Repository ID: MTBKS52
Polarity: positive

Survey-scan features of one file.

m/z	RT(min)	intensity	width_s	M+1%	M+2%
283.152	5.50	2.2e1	4	-	-
112.013	5.50	2.1e1	8	-	-
114.964	5.51	8.3e0	9	-	-
111.983	5.53	1.5e1	4	-	-
112.953	5.53	7.2e0	4	-	-
112.958	5.54	1.5e1	6	-	-
117.930	5.54	6.3e0	4	-	-
711.180	5.55	1.2e1	4	-	-
100.506	5.55	1.1e1	9	-	-
116.977	5.55	7.1e0	5	-	-
158.004	5.56	2.9e1	2	-	-
835.256	5.56	2.3e1	3	-	-
236.935	5.56	7.1e0	6	-	-
159.969	5.59	9.0e0	8	-	-
149.958	5.62	8.0e0	5	-	-
468.228	5.63	2.6e1	4	-	-
156.966	5.63	1.1e1	6	-	-
111.517	5.63	9.1e0	6	-	-
719.199	5.65	5.7e1	3	48	21
660.181	5.65	2.0e1	3	-	-
186.956	5.66	3.6e1	27	-	-
169.974	5.66	1.5e1	5	-	-
563.271	5.66	8.1e0	3	-	-
112.962	5.67	1.3e1	7	-	-
137.982	5.67	6.6e0	4	-	-
158.001	5.68	3.4e1	15	-	-
117.934	5.68	7.1e0	5	-	-
126.947	5.68	6.1e0	3	-	-
128.951	5.69	5.5e1	23	-	-
102.088	5.69	1.0e1	4	-	-
567.155	5.70	5.6e1	4	-	-
405.114	5.70	2.0e1	5	-	-
154.987	5.71	1.6e1	5	-	-
742.177	5.72	2.5e1	3	-	-
111.982	5.72	1.9e1	6	-	-
100.509	5.72	1.2e1	4	-	-
130.009	5.73	1.4e1	8	-	-
102.093	5.73	1.2e1	9	-	-
169.977	5.73	1.0e1	3	-	-
579.122	5.75	4.4e1	3	-	-
772.188	5.75	2.8e1	4	-	-
115.965	5.77	1.5e1	10	-	-
100.505	5.77	8.1e0	3	-	-
112.958	5.78	1.5e1	7	-	-
139.991	5.78	1.0e1	3	-	-
579.125	5.82	5.5e1	3	-	-
171.994	5.82	1.2e1	13	-	-
1486.649	5.82	9.1e0	4	-	-
139.025	5.82	7.1e0	4	-	-
559.168	5.83	1.3e1	4	-	-
407.168	5.83	1.1e1	3	-	-
186.959	5.83	3.8e1	10	-	-
219.097	5.83	1.5e1	5	-	-
145.930	5.84	1.4e1	8	-	-
982.695	5.88	1.5e1	6	-	-
130.005	5.89	2.0e1	10	-	-
157.999	5.89	2.3e1	4	-	-
110.020	5.91	1.4e1	5	-	-
237.953	5.92	3.7e1	3	-	-
139.035	5.93	3.3e1	5	-	-
121.025	5.94	1.5e1	4	-	-
340.128	5.94	1.2e1	2	-	-
1529.537	5.95	8.1e0	4	-	-
110.016	5.96	1.9e1	32	-	-
1279.164	5.96	1.9e1	6	-	-
117.956	5.96	1.0e1	6	-	-
102.091	5.97	1.2e1	7	-	-
1469.330	5.98	3.3e1	5	-	-
115.967	5.98	1.2e1	5	-	-
128.952	6.02	5.4e1	18	-	-
159.961	6.02	1.2e1	5	-	-
130.010	6.03	1.9e1	3	-	-
143.956	6.04	1.0e1	5	-	-
112.954	6.04	8.1e0	4	-	-
102.094	6.05	1.0e1	4	-	-
158.001	6.06	3.1e1	7	-	-
775.202	6.06	2.2e1	4	-	-
112.519	6.06	7.1e0	3	-	-
126.956	6.07	6.1e0	4	-	-
659.180	6.08	3.6e1	5	61	-
145.932	6.08	1.2e1	5	-	-
557.161	6.08	7.1e0	4	-	-
1048.248	6.09	1.5e1	4	-	-
331.074	6.10	1.7e1	4	-	-
114.967	6.10	1.3e1	15	-	-
671.191	6.11	2.5e1	5	-	-
112.015	6.11	2.4e1	35	-	-
110.019	6.11	1.9e1	8	-	-
137.984	6.14	7.1e0	4	-	-
102.014	6.16	2.0e1	9	-	-
145.929	6.16	1.2e1	6	-	-
158.001	6.16	2.8e1	4	-	-
169.978	6.17	1.6e1	7	-	-
111.981	6.20	2.1e1	11	-	-
130.007	6.21	1.5e1	13	-	-
110.014	6.22	1.8e1	4	-	-
761.208	6.22	7.1e0	3	-	-
557.152	6.23	4.4e1	3	-	-
186.954	6.23	4.1e1	21	-	-
342.309	6.23	1.3e1	5	-	-
117.930	6.25	1.0e1	2	-	-
115.073	6.25	8.1e0	3	-	-
159.964	6.27	1.3e1	2	-	-
102.092	6.28	1.1e1	4	-	-
689.195	6.29	5.3e1	4	-	-
179.141	6.30	3.1e1	6	-	-
430.124	6.32	5.2e1	4	-	-
115.965	6.32	1.7e1	7	-	-
156.964	6.33	1.0e1	8	-	-
143.034	6.33	8.1e0	6	-	-
126.959	6.33	7.1e0	4	-	-
182.974	6.33	1.5e1	2	-	-
613.136	6.33	1.2e1	4	-	-
143.955	6.35	9.1e0	5	-	-
113.017	6.35	7.1e0	5	-	-
669.175	6.36	3.5e1	3	-	-
117.932	6.37	1.0e1	5	-	-
478.145	6.38	1.1e1	4	-	-
281.219	6.38	7.5e0	4	-	-
102.013	6.39	1.6e1	13	-	-
873.153	6.40	5.7e1	4	40	-
111.985	6.40	2.3e1	7	-	-
182.980	6.40	1.5e1	4	-	-
112.016	6.41	3.5e1	20	-	-
114.970	6.41	1.7e1	3	-	-
111.520	6.41	9.1e0	4	-	-
556.151	6.42	3.1e1	3	-	-
177.050	6.42	2.0e1	4	-	-
778.210	6.44	2.6e1	4	-	-
177.056	6.44	1.9e1	4	-	-
171.992	6.44	1.6e1	9	-	-
100.504	6.44	1.3e1	7	-	-
156.969	6.44	1.3e1	3	-	-
729.164	6.46	2.0e1	4	-	-
154.990	6.46	1.9e1	5	-	-
130.007	6.47	1.5e1	12	-	-
419.092	6.48	3.7e1	5	-	-
115.963	6.49	1.4e1	3	-	-
117.958	6.49	1.0e1	9	-	-
241.880	6.49	1.0e1	5	-	-
112.959	6.50	1.4e1	13	-	-
186.958	6.51	3.8e1	4	-	-
208.944	6.51	7.1e0	6	-	-
111.980	6.53	2.6e1	13	-	-
114.974	6.53	1.4e1	3	-	-
171.996	6.55	1.4e1	4	-	-
141.957	6.58	5.0e1	13	-	-
154.991	6.59	1.5e1	3	-	-
111.518	6.59	1.2e1	8	-	-
115.966	6.60	1.5e1	3	-	-
100.507	6.60	1.4e1	15	-	-
142.963	6.60	7.5e0	4	-	-
139.989	6.61	1.4e1	6	-	-
158.003	6.63	3.4e1	14	-	-
182.979	6.63	1.5e1	5	-	-
154.998	6.65	2.0e1	4	-	-
100.506	6.66	1.0e1	5	-	-
130.006	6.68	1.6e1	4	-	-
128.951	6.69	5.1e1	18	-	-
145.927	6.69	1.5e1	19	-	-
303.875	6.70	8.1e0	3	-	-
112.956	6.71	1.5e1	4	-	-
111.980	6.71	2.1e1	11	-	-
117.932	6.71	1.0e1	7	-	-
143.960	6.78	9.9e0	3	-	-
821.208	6.78	7.1e0	4	-	-
159.965	6.79	1.5e1	12	-	-
184.984	6.80	1.1e1	4	-	-
143.953	6.81	9.1e0	4	-	-
171.990	6.82	1.6e1	8	-	-
110.017	6.82	2.2e1	37	-	-
186.957	6.83	4.6e1	4	-	-
117.935	6.83	7.1e0	2	-	-
156.965	6.84	1.1e1	4	-	-
139.023	6.84	7.1e0	5	-	-
139.984	6.85	1.3e1	5	-	-
130.008	6.86	2.1e1	10	-	-
117.956	6.87	9.5e0	4	-	-
111.519	6.87	9.1e0	5	-	-
111.982	6.87	2.3e1	12	-	-
171.992	6.88	1.7e1	7	-	-
143.955	6.88	1.6e1	6	-	-
139.030	6.93	8.1e0	5	-	-
114.970	6.93	1.0e1	9	-	-
112.015	6.95	3.5e1	39	14	-
241.879	6.95	1.2e1	4	-	-
165.975	6.98	7.1e0	5	-	-
616.284	6.98	7.1e0	5	-	-
169.976	6.98	1.8e1	4	-	-
145.924	7.01	1.8e1	5	-	-
497.134	7.02	3.7e1	4	-	-
100.510	7.02	1.7e1	4	-	-
631.143	7.02	1.2e1	5	-	-
303.877	7.02	9.1e0	4	-	-
186.956	7.04	4.3e1	8	-	-
158.004	7.04	3.4e1	8	-	-
159.964	7.04	1.3e1	5	-	-
117.936	7.04	9.1e0	4	-	-
142.985	7.04	6.5e0	4	-	-
186.953	7.08	3.6e1	6	-	-
